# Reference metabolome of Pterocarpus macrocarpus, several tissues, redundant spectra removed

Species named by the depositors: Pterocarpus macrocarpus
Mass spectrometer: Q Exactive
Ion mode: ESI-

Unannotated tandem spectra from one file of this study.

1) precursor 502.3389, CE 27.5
# mass/charge	Relative %
61.988	100
71.512	7
71.701	4
77.402	4
81.160	4
210.706	4
213.136	5
274.073	5

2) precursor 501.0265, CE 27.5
# mass/charge	Relative %
59.014	81
174.992	22
201.026	33
217.003	100
359.015	56
360.017	7

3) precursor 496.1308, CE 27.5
# mass/charge	Relative %
61.988	100
139.040	4

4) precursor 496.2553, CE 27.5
# mass/charge	Relative %
59.014	4
61.988	100
109.998	3
145.029	5
433.260	6

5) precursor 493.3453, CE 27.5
# mass/charge	Relative %
54.989	49
82.066	71
96.960	57
320.048	71
457.368	100
481.048	64
489.540	65

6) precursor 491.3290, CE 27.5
# mass/charge	Relative %
61.988	7
69.969	31
96.960	24
100.092	6
165.056	23
285.116	6
455.353	100
456.358	16
491.336	32

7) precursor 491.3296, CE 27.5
# mass/charge	Relative %
61.988	39
96.960	68
165.055	55
413.145	25
455.353	100

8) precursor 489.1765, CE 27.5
# mass/charge	Relative %
59.014	3
78.959	8
84.993	8
112.988	100
147.045	5
165.129	12
183.139	41
227.129	47
228.132	3

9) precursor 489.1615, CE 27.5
# mass/charge	Relative %
59.014	87
71.014	28
134.037	54
147.045	37
160.017	87
175.040	100
193.051	74
235.061	38
357.098	24
489.155	73

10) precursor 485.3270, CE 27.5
# mass/charge	Relative %
59.014	1
69.474	2
407.296	1
485.327	100

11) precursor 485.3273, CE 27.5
# mass/charge	Relative %
59.014	3
61.988	3
437.307	3
455.316	73
456.320	11
485.327	100

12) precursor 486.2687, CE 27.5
# mass/charge	Relative %
88.040	55
163.113	3
337.217	100
338.221	12
486.270	12
